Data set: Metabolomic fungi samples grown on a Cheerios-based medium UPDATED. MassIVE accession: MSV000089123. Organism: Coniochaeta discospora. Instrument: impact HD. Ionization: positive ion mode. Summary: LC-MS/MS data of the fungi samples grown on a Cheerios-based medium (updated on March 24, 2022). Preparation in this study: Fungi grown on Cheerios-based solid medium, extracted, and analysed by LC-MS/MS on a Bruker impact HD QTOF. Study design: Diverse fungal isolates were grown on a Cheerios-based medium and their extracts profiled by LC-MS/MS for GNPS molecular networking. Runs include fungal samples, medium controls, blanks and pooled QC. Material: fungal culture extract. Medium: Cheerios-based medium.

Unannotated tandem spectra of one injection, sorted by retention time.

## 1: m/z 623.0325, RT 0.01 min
269.9362 4% / 289.9423 5% / 290.9289 4% / 331.9561 7% / 351.9595 7% / 393.9720 20% / 413.9771 10% / 415.9722 11% / 455.9883 15% / 457.9843 6%
475.9928 21% / 477.9890 33% / 478.9917 4% / 540.0061 81% / 541.0102 9% / 558.0164 27% / 623.0319 100%

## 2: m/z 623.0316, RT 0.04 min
269.9350 5% / 287.9462 4% / 289.9453 5% / 290.9295 4% / 331.9561 8% / 351.9606 6% / 373.9651 4% / 393.9713 16% / 413.9785 10% / 415.9728 11%
455.9876 12% / 457.9850 5% / 475.9936 18% / 477.9900 29% / 540.0056 75% / 541.0084 9% / 558.0187 29% / 623.0325 100%

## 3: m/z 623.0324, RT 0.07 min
289.9425 4% / 331.9540 9% / 351.9602 7% / 393.9712 16% / 395.9659 4% / 413.9768 11% / 415.9706 10% / 455.9887 14% / 457.9827 4% / 475.9930 18%
477.9901 32% / 478.9874 4% / 540.0060 75% / 541.0100 7% / 558.0162 29% / 559.0198 4% / 623.0325 100%

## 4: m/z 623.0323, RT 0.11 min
269.9387 4% / 289.9433 4% / 331.9524 8% / 351.9624 7% / 353.9556 4% / 393.9706 19% / 413.9755 9% / 415.9721 13% / 455.9865 16% / 457.9829 5%
475.9936 17% / 477.9891 32% / 478.9817 4% / 540.0054 81% / 541.0082 11% / 558.0177 28% / 623.0322 100%

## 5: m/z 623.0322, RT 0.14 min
269.9385 4% / 289.9455 6% / 311.9484 4% / 331.9559 9% / 351.9608 8% / 353.9570 4% / 391.9752 4% / 393.9710 14% / 413.9785 10% / 415.9730 9%
455.9881 14% / 457.9859 5% / 475.9942 15% / 477.9885 30% / 478.9919 4% / 540.0067 87% / 541.0076 9% / 558.0162 31% / 623.0322 100%

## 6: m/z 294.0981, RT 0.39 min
68.9979 23% / 97.0684 5% / 111.0443 6% / 119.0864 7% / 123.0418 10% / 123.0822 5% / 124.0397 99% / 125.0595 51% / 129.0179 24% / 139.0397 28%
140.0386 5% / 141.0545 49% / 142.0579 9% / 144.0999 8% / 153.0552 27% / 154.0589 5% / 159.1144 6% / 163.0726 5% / 210.0758 17% / 233.1189 6%
237.1080 7% / 294.0985 100%

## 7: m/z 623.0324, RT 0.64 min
289.9438 6% / 331.9541 6% / 351.9617 6% / 393.9717 13% / 395.9691 4% / 413.9785 11% / 415.9738 11% / 455.9862 13% / 457.9847 4% / 475.9924 17%
477.9899 28% / 540.0054 78% / 541.0088 9% / 558.0152 29% / 623.0321 100%

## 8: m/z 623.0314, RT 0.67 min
287.9486 5% / 289.9435 5% / 291.9400 4% / 311.9469 4% / 331.9554 8% / 351.9616 4% / 353.9537 4% / 393.9711 17% / 413.9787 11% / 415.9734 12%
455.9890 13% / 457.9850 5% / 475.9933 19% / 477.9904 33% / 478.9903 4% / 540.0062 85% / 541.0100 8% / 558.0168 30% / 623.0342 100%

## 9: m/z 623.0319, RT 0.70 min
269.9362 4% / 289.9420 5% / 290.9279 4% / 331.9551 9% / 351.9627 8% / 353.9574 4% / 393.9698 14% / 413.9767 10% / 415.9734 9% / 455.9874 16%
457.9839 4% / 475.9926 19% / 477.9891 26% / 478.9918 5% / 540.0051 79% / 541.0056 8% / 558.0165 25% / 623.0327 100%

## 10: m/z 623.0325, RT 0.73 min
125.9911 4% / 289.9418 5% / 290.9292 4% / 329.9578 4% / 331.9541 9% / 351.9594 7% / 373.9647 4% / 393.9709 15% / 395.9675 4% / 413.9769 11%
415.9734 10% / 455.9887 14% / 457.9836 4% / 475.9944 17% / 477.9893 28% / 478.9826 4% / 540.0060 83% / 541.0103 9% / 558.0154 25% / 623.0325 100%

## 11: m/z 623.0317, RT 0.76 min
289.9448 5% / 291.9397 4% / 331.9524 7% / 351.9619 6% / 353.9542 4% / 373.9687 4% / 393.9699 19% / 395.9677 5% / 413.9767 10% / 415.9733 9%
455.9865 14% / 457.9867 7% / 475.9947 17% / 477.9894 31% / 478.9819 5% / 540.0057 84% / 541.0091 12% / 558.0170 30% / 623.0327 100%

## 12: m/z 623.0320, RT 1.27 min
269.9380 4% / 289.9418 5% / 331.9550 8% / 351.9622 5% / 393.9709 15% / 413.9758 9% / 415.9733 13% / 455.9870 14% / 457.9814 4% / 475.9930 19%
477.9892 27% / 478.9852 4% / 540.0063 77% / 541.0099 9% / 558.0169 26% / 623.0326 100%

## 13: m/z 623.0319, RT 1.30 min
289.9449 4% / 331.9553 9% / 351.9642 5% / 393.9709 20% / 395.9677 4% / 413.9777 9% / 415.9711 9% / 455.9869 14% / 457.9842 5% / 475.9939 12%
477.9885 30% / 478.9873 4% / 540.0059 78% / 541.0099 9% / 558.0172 29% / 623.0313 100%

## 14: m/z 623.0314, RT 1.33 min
269.9344 3% / 289.9434 5% / 331.9551 9% / 351.9589 6% / 353.9572 4% / 393.9715 13% / 413.9758 12% / 415.9732 11% / 455.9885 13% / 457.9849 6%
475.9941 14% / 477.9882 29% / 540.0051 71% / 541.0087 10% / 558.0179 25% / 623.0323 100%

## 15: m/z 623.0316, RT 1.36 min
269.9384 4% / 287.9483 4% / 289.9432 7% / 290.9271 5% / 331.9536 6% / 351.9600 7% / 393.9695 17% / 413.9763 12% / 415.9740 11% / 455.9868 12%
457.9832 6% / 475.9941 18% / 477.9883 27% / 540.0060 76% / 541.0089 12% / 558.0175 26% / 559.0211 4% / 623.0316 100%

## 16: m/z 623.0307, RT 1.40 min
331.9542 6% / 351.9597 5% / 393.9710 14% / 413.9770 8% / 415.9732 9% / 455.9878 13% / 457.9843 4% / 475.9945 13% / 477.9896 28% / 540.0057 65%
541.0078 7% / 558.0150 21% / 623.0312 100%

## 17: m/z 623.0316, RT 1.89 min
289.9429 5% / 291.9428 5% / 331.9518 9% / 351.9592 6% / 393.9703 17% / 413.9803 10% / 415.9727 13% / 455.9872 14% / 475.9939 20% / 477.9887 31%
540.0071 87% / 541.0094 12% / 558.0163 23% / 559.0157 4% / 623.0321 100%

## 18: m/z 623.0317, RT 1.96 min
331.9535 10% / 351.9606 6% / 353.9559 4% / 393.9699 13% / 413.9767 11% / 415.9718 10% / 455.9881 16% / 457.9808 4% / 475.9942 16% / 477.9916 29%
478.9893 5% / 540.0052 70% / 541.0110 9% / 558.0156 24% / 623.0309 100%

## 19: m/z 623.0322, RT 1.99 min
289.9458 5% / 290.9283 4% / 331.9514 8% / 351.9590 5% / 393.9703 16% / 395.9709 3% / 413.9786 14% / 415.9732 10% / 455.9876 14% / 457.9818 5%
475.9930 16% / 477.9894 29% / 478.9910 4% / 540.0071 79% / 541.0118 9% / 558.0175 24% / 559.0182 3% / 623.0323 100%

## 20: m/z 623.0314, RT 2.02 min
289.9435 5% / 331.9558 9% / 351.9594 5% / 393.9716 16% / 413.9731 12% / 415.9707 10% / 455.9875 15% / 457.9809 6% / 475.9934 17% / 477.9881 23%
540.0068 79% / 541.0077 11% / 558.0158 24% / 623.0327 100%

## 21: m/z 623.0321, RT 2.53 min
269.9364 4% / 289.9434 4% / 331.9538 7% / 351.9595 5% / 373.9671 4% / 393.9694 16% / 413.9771 10% / 415.9720 10% / 455.9866 13% / 457.9822 4%
475.9940 13% / 477.9897 29% / 478.9849 4% / 540.0054 79% / 541.0081 10% / 558.0176 27% / 623.0319 100%

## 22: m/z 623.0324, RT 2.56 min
287.9492 4% / 289.9426 4% / 290.9280 4% / 331.9529 8% / 351.9604 6% / 353.9575 4% / 393.9713 15% / 413.9760 9% / 415.9728 9% / 455.9864 13%
457.9828 4% / 475.9923 15% / 477.9893 27% / 540.0065 80% / 541.0089 10% / 558.0167 24% / 623.0331 100%

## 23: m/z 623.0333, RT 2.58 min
269.9388 4% / 287.9475 4% / 289.9437 5% / 291.9391 5% / 331.9532 10% / 333.9499 4% / 351.9615 9% / 353.9576 6% / 393.9719 15% / 413.9755 12%
415.9734 11% / 455.9900 14% / 457.9854 6% / 475.9922 17% / 477.9894 30% / 540.0073 81% / 541.0114 9% / 558.0175 30% / 623.0315 100%

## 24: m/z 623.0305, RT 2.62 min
289.9465 6% / 290.9272 4% / 331.9542 6% / 351.9622 5% / 393.9726 18% / 413.9785 11% / 415.9734 10% / 455.9862 14% / 457.9826 5% / 475.9931 14%
477.9895 30% / 478.9891 5% / 540.0066 79% / 541.0086 10% / 558.0170 24% / 623.0312 100%

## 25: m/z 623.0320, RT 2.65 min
269.9375 5% / 309.9528 4% / 331.9513 6% / 351.9597 7% / 393.9694 16% / 413.9808 12% / 415.9719 10% / 455.9884 13% / 457.9862 4% / 475.9933 16%
477.9887 28% / 478.9916 4% / 540.0057 79% / 541.0123 11% / 558.0164 29% / 623.0322 100%

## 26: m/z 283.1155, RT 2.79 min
92.0501 57% / 108.0449 100% / 110.0601 10% / 123.0812 5% / 130.0168 13% / 143.1202 5% / 156.0118 100%

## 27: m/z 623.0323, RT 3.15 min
290.9256 4% / 329.9596 4% / 331.9564 8% / 351.9639 6% / 393.9701 14% / 413.9796 10% / 415.9744 9% / 455.9855 13% / 457.9826 5% / 475.9959 12%
477.9910 26% / 540.0056 82% / 541.0110 8% / 558.0178 26% / 623.0327 100%

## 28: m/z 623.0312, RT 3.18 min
287.9483 4% / 289.9433 4% / 331.9545 9% / 351.9610 7% / 393.9701 18% / 413.9765 10% / 415.9734 11% / 455.9883 16% / 457.9803 5% / 475.9951 14%
477.9899 24% / 478.9911 4% / 540.0062 85% / 541.0095 13% / 558.0180 25% / 623.0320 100%

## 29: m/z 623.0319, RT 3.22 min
317.1366 5% / 331.9548 8% / 333.9507 4% / 351.9598 5% / 353.9525 4% / 393.9713 12% / 413.9764 10% / 415.9720 11% / 455.9893 11% / 457.9821 5%
475.9922 14% / 477.9886 27% / 540.0059 78% / 541.0113 9% / 558.0178 23% / 623.0316 100%

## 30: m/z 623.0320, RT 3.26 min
269.9378 4% / 287.9446 4% / 289.9454 5% / 331.9549 12% / 351.9593 6% / 353.9569 5% / 393.9707 16% / 394.9746 4% / 413.9786 9% / 415.9720 13%
455.9853 14% / 457.9886 4% / 475.9954 17% / 477.9902 35% / 478.9839 5% / 540.0065 75% / 541.0075 9% / 558.0159 30% / 623.0327 100%

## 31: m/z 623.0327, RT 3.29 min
269.9406 4% / 289.9435 6% / 329.9592 4% / 331.9560 9% / 351.9608 6% / 353.9604 5% / 393.9701 16% / 413.9789 15% / 415.9722 13% / 455.9866 12%
457.9857 5% / 475.9941 17% / 477.9896 30% / 478.9862 5% / 540.0067 89% / 541.0060 10% / 558.0174 29% / 559.0158 4% / 623.0331 100%

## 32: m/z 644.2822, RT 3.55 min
123.0417 5% / 134.0968 100% / 135.1006 13% / 162.0550 10% / 209.0802 7% / 297.1267 4% / 322.1530 5% / 323.1419 25%

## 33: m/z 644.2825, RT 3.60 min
123.0438 8% / 134.0968 100% / 135.1000 11% / 137.0588 8% / 162.0577 11% / 181.0853 6% / 183.0598 4% / 197.0805 6% / 209.0769 7% / 267.1228 6%
283.1181 5% / 322.1512 6% / 323.1420 22% / 324.1454 6% / 325.1577 6% / 329.1547 8% / 385.1805 7% / 483.2351 6%

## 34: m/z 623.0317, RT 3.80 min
181.0482 3% / 289.9420 4% / 319.1186 7% / 320.1245 4% / 331.9538 7% / 351.9603 6% / 353.9581 4% / 393.9716 14% / 413.9775 10% / 415.9729 10%
455.9890 14% / 457.9828 4% / 475.9936 18% / 477.9893 27% / 540.0065 79% / 541.0074 9% / 558.0176 29% / 623.0329 100%

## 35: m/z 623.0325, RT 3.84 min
331.9533 11% / 351.9628 7% / 353.9548 6% / 393.9721 16% / 413.9761 11% / 415.9738 9% / 455.9883 17% / 457.9846 6% / 475.9968 16% / 477.9899 31%
540.0071 77% / 541.0098 10% / 558.0157 26% / 623.0330 100%

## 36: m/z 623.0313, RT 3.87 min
289.9481 5% / 291.9408 4% / 329.9602 4% / 331.9537 8% / 351.9588 7% / 373.9657 4% / 393.9707 15% / 395.9666 5% / 411.9756 5% / 413.9771 11%
415.9738 11% / 455.9877 17% / 475.9936 19% / 477.9906 31% / 478.9841 4% / 540.0057 90% / 541.0079 11% / 558.0177 27% / 559.0223 4% / 623.0322 100%

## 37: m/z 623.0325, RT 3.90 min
123.0418 4% / 289.9430 4% / 329.9585 4% / 331.9575 9% / 351.9588 7% / 393.9711 20% / 413.9755 10% / 415.9710 14% / 455.9863 16% / 457.9855 5%
475.9926 14% / 477.9895 32% / 540.0048 83% / 541.0084 11% / 558.0171 27% / 623.0315 100%

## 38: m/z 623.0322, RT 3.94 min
287.9508 3% / 289.9442 6% / 292.9252 4% / 311.9487 4% / 329.9539 3% / 331.9546 8% / 351.9624 5% / 393.9720 15% / 413.9773 8% / 415.9734 9%
455.9901 15% / 457.9807 4% / 475.9927 18% / 477.9884 30% / 540.0062 77% / 541.0112 11% / 558.0169 31% / 623.0326 100%

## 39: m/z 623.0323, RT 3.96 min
287.9486 4% / 289.9409 4% / 291.9380 3% / 309.9508 3% / 331.9561 6% / 351.9614 6% / 353.9553 3% / 393.9714 15% / 413.9763 9% / 415.9723 10%
455.9887 13% / 475.9940 13% / 477.9888 28% / 540.0051 73% / 541.0073 10% / 558.0159 26% / 623.0327 100%

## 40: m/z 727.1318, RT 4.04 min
97.0655 5% / 111.0787 5% / 123.0416 14% / 165.0531 7% / 195.1025 8% / 207.0990 4% / 209.0784 9% / 223.0953 8% / 237.1145 6% / 251.1261 6%
255.1233 4% / 325.0661 6% / 331.0852 4% / 341.1595 6% / 353.0796 17% / 375.0613 19% / 379.2094 5% / 381.1856 6% / 385.0899 100% / 386.0959 16%
397.1905 5%

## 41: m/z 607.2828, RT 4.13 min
97.0656 18% / 101.0604 8% / 109.0653 9% / 113.0597 10% / 121.0985 9% / 123.0420 30% / 123.0799 21% / 133.1007 8% / 137.0565 14% / 139.0760 10%
157.0854 7% / 169.0849 9% / 181.0847 9% / 193.0835 9% / 223.0942 7% / 251.1263 9% / 255.1208 16% / 281.1420 7% / 293.1338 9% / 295.1156 10%
297.1293 9% / 607.2839 100%

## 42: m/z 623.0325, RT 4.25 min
289.9429 6% / 291.9393 4% / 331.9520 6% / 351.9610 6% / 373.9601 4% / 393.9715 14% / 399.1082 4% / 413.9760 9% / 415.9724 10% / 455.9882 17%
457.9793 5% / 475.9947 15% / 477.9899 28% / 478.9883 4% / 540.0069 77% / 541.0078 13% / 558.0168 23% / 607.2799 15% / 623.0323 100%

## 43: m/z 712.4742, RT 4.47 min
72.0821 6% / 140.0709 33% / 211.1447 29% / 239.1400 73% / 240.1424 15% / 310.2138 21% / 338.2082 100% / 339.2112 19% / 398.2436 6% / 434.3495 46%
435.3538 10% / 466.2669 10% / 519.4015 12% / 520.4079 5% / 551.3198 24% / 552.3221 8% / 604.4556 22% / 605.4553 9% / 636.3704 18% / 637.3713 7%
689.5081 36% / 690.5070 17%

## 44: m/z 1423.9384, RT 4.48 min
97.0657 1% / 101.0592 1% / 425.2948 1% / 1423.9395 100%

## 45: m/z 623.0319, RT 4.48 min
247.9343 4% / 289.9452 6% / 331.9564 5% / 333.9528 5% / 351.9615 5% / 393.9720 18% / 413.9763 11% / 415.9720 9% / 416.9581 4% / 455.9869 17%
457.9812 5% / 475.9941 16% / 477.9903 31% / 478.9868 3% / 540.0063 72% / 541.0114 10% / 558.0152 25% / 559.0170 5% / 623.0331 100%

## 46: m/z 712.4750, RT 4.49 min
72.0827 6% / 140.0706 39% / 211.1444 35% / 239.1396 85% / 240.1454 10% / 310.2147 19% / 311.2172 6% / 338.2079 100% / 339.2115 23% / 398.2406 4%
434.3491 47% / 435.3551 14% / 466.2689 13% / 519.3975 7% / 551.3223 22% / 552.3223 6% / 604.4570 20% / 605.4583 7% / 636.3706 18% / 637.3713 5%
689.5057 30% / 690.5118 17%

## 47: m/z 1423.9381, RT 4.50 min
111.0809 3% / 1423.9429 100%

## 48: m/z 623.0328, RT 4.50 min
123.0417 6% / 181.0862 4% / 289.9418 5% / 331.9557 10% / 333.9488 4% / 351.9601 7% / 373.9659 6% / 391.9742 4% / 393.9723 22% / 413.9803 12%
415.9730 11% / 455.9868 17% / 457.9857 4% / 475.9945 22% / 477.9889 38% / 540.0065 100% / 541.0118 8% / 558.0164 29% / 559.0175 6% / 623.0319 100%

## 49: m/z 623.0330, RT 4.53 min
269.9376 5% / 287.9488 4% / 289.9445 7% / 290.9306 5% / 331.9556 8% / 351.9614 7% / 353.9564 7% / 393.9720 17% / 413.9800 11% / 415.9718 10%
455.9861 17% / 457.9854 7% / 475.9946 21% / 477.9904 35% / 478.9854 4% / 540.0052 90% / 541.0109 9% / 558.0142 28% / 559.0181 4% / 623.0333 100%

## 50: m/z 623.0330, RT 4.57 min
329.9559 3% / 331.9546 10% / 351.9616 4% / 354.9408 4% / 393.9718 15% / 413.9800 9% / 415.9709 12% / 455.9888 16% / 457.9844 5% / 475.9919 13%
477.9908 24% / 478.9915 4% / 540.0063 72% / 541.0062 8% / 558.0166 24% / 559.0211 5% / 623.0323 100%

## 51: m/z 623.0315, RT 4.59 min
287.9480 5% / 289.9438 6% / 331.9537 10% / 351.9637 5% / 353.9576 4% / 393.9711 16% / 413.9769 10% / 415.9699 8% / 455.9872 13% / 475.9931 19%
477.9889 24% / 540.0051 71% / 541.0075 9% / 558.0162 28% / 623.0325 100%

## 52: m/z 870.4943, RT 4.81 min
116.0722 16% / 120.0806 7% / 183.1127 12% / 199.1087 43% / 312.1897 8% / 318.1815 23% / 327.2046 8% / 346.1767 93% / 347.1779 19% / 360.1924 26%
397.2437 16% / 445.2452 100% / 446.2489 28% / 468.2828 12% / 539.3166 26% / 540.3199 7% / 542.2971 6% / 601.3362 12% / 638.3881 73% / 639.3874 26%
756.4253 7% / 841.4799 7%

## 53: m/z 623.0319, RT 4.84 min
155.0704 5% / 181.0847 4% / 195.0637 6% / 281.0995 14% / 289.9446 5% / 331.9535 9% / 351.9608 6% / 367.1360 12% / 393.9692 18% / 413.9763 6%
415.9732 12% / 453.1734 8% / 455.9891 15% / 475.9933 17% / 477.9898 32% / 478.9903 6% / 539.2063 4% / 540.0050 80% / 541.0077 8% / 558.0169 26%
559.0212 4% / 623.0325 100%

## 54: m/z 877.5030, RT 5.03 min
120.0815 8% / 130.0867 21% / 183.1139 8% / 199.1077 30% / 312.1938 9% / 318.1822 20% / 327.2037 8% / 346.1768 84% / 347.1798 15% / 360.1910 22%
397.2459 13% / 445.2445 100% / 446.2480 28% / 468.2808 8% / 539.3181 27% / 540.3226 9% / 542.2963 7% / 601.3348 9% / 638.3889 72% / 639.3892 22%
686.3837 8% / 841.4815 10%

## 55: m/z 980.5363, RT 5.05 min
199.1087 15% / 231.1474 9% / 259.1475 12% / 277.1183 9% / 318.1816 12% / 334.1775 100% / 335.1805 27% / 346.1781 40% / 376.1872 45% / 377.1911 9%
397.2484 19% / 445.2465 75% / 446.2486 23% / 468.2805 11% / 516.2838 25% / 539.3186 16% / 558.2946 32% / 559.2989 11% / 624.3724 27% / 625.3771 12%
756.4274 18% / 841.4879 22%

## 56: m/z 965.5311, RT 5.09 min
199.1081 14% / 245.1290 12% / 261.1230 10% / 320.1618 94% / 321.1633 20% / 346.1764 63% / 360.1923 54% / 361.1953 10% / 397.2453 17% / 445.2456 100%
446.2462 24% / 457.2442 11% / 502.2695 28% / 503.2741 10% / 539.3200 17% / 542.2983 45% / 543.3024 15% / 624.3701 34% / 625.3739 14% / 756.4289 14%
841.4797 22% / 842.4843 12%

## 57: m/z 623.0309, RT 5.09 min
123.0404 4% / 289.9437 5% / 331.9540 6% / 351.9586 4% / 393.9741 10% / 413.9773 7% / 415.9754 9% / 455.9855 13% / 457.9871 4% / 475.9952 13%
477.9898 28% / 478.9861 4% / 540.0068 73% / 541.0065 12% / 558.0163 25% / 623.0323 100%

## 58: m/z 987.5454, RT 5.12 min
199.1082 14% / 231.1513 10% / 259.1458 13% / 334.1772 100% / 335.1777 12% / 346.1760 47% / 347.1825 12% / 376.1859 42% / 397.2460 17% / 445.2447 68%
446.2505 18% / 473.2375 8% / 516.2824 19% / 517.2825 9% / 539.3180 13% / 558.2902 21% / 617.3226 9% / 638.3882 37% / 639.3922 14% / 756.4297 9%
841.4848 15% / 842.4871 9%

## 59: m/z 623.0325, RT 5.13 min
123.0806 4% / 289.9454 4% / 291.9364 4% / 331.9536 8% / 351.9603 5% / 373.9639 4% / 393.9695 16% / 413.9735 10% / 415.9731 12% / 455.9897 16%
475.9934 19% / 477.9888 32% / 478.9918 4% / 540.0066 81% / 541.0091 8% / 558.0164 24% / 559.0197 4% / 623.0324 100%

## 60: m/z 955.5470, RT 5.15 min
199.1086 17% / 300.1932 80% / 301.1957 16% / 318.1816 12% / 346.1766 61% / 347.1805 15% / 360.1925 53% / 361.1962 14% / 397.2454 20% / 445.2455 100%
446.2486 24% / 457.2447 12% / 482.2987 28% / 539.3218 14% / 542.2989 48% / 543.3015 17% / 624.3715 34% / 625.3738 13% / 756.4326 16% / 841.4821 31%
842.4879 14% / 912.5195 11%
